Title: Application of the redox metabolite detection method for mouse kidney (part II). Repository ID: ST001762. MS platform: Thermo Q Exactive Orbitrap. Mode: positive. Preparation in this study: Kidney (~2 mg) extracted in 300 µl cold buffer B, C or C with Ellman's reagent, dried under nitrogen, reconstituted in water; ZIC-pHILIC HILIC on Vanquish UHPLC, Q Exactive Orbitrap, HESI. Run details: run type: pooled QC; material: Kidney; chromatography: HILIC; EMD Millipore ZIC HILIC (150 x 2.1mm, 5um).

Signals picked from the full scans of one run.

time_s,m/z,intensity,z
297,301.139,1.9e5,-
297,158.110,1.6e5,-
297,366.131,1.1e5,-
297,360.069,1.0e5,-
297,349.050,9.9e4,-
299,201.087,5.2e5,-
299,289.040,2.1e5,-
299,928.831,7.2e4,-
299,160.122,7.0e4,-
300,125.071,2.8e5,-
300,160.060,2.7e5,-
300,206.066,2.4e5,-
300,250.104,2.2e5,-
300,158.112,1.4e5,-
300,241.999,1.2e5,-
300,686.015,1.1e5,-
300,532.384,8.6e4,-
300,700.986,8.0e4,-
300,169.133,7.4e4,-
301,289.175,4.5e5,-
301,246.110,3.1e5,-
301,413.124,2.2e5,-
301,158.124,1.4e5,-
301,103.955,1.2e5,-
301,144.138,9.6e4,-
301,305.014,8.8e4,-
301,223.106,7.8e4,-
301,362.120,6.9e4,-
301,213.160,6.8e4,-
303,137.039,7.0e5,-
303,312.152,4.7e5,-
303,338.087,4.4e5,1
303,254.124,2.5e5,-
303,119.035,2.2e5,-
303,193.101,2.0e5,-
303,166.094,1.8e5,-
303,115.964,1.2e5,-
303,304.175,1.1e5,-
303,322.295,9.7e4,-
303,224.077,9.6e4,-
303,126.066,7.4e4,-
303,476.394,7.4e4,-
303,187.108,7.1e4,-
303,620.436,7.0e4,-
304,273.253,1.4e5,-
304,380.241,1.2e5,-
304,138.102,1.0e5,-
304,246.133,9.5e4,-
304,120.056,8.6e4,-
306,276.180,8.6e5,-
306,130.086,8.0e5,-
306,139.098,4.1e5,-
306,279.101,1.9e5,-
306,231.097,1.7e5,-
306,246.170,8.3e4,-
306,90.091,7.9e4,-
306,294.227,7.4e4,-
307,137.003,5.2e5,-
307,247.129,3.8e5,-
307,277.199,2.2e5,-
307,205.118,1.9e5,-
307,223.034,1.9e5,-
307,330.059,1.9e5,-
307,253.117,1.8e5,-
307,399.250,1.8e5,-
307,303.071,1.8e5,-
307,127.015,1.4e5,-
307,434.334,1.3e5,-
307,200.092,1.1e5,-
307,292.186,9.1e4,-
307,174.040,9.0e4,-
307,282.221,8.3e4,-
307,109.101,7.8e4,-
307,488.358,7.4e4,-
309,240.109,6.4e5,-
309,183.101,2.8e5,-
309,137.034,2.7e5,-
309,239.994,1.5e5,-
309,205.133,1.4e5,-
309,182.094,1.2e5,-
309,110.035,1.1e5,-
309,236.022,1.0e5,-
309,247.092,1.0e5,-
309,114.055,9.4e4,-
309,170.165,9.3e4,-
309,354.285,8.6e4,-
310,416.373,9.5e4,-
310,251.000,8.7e4,-
310,166.097,8.2e4,-
310,261.242,8.0e4,-
310,89.060,7.8e4,-
310,117.102,7.7e4,-
310,132.065,7.0e4,-
310,128.953,6.9e4,-
312,362.086,1.0e6,1
312,255.091,7.5e5,-
312,429.132,5.5e5,1
312,119.035,4.2e5,-
312,130.122,3.5e5,-
312,164.037,2.8e5,-
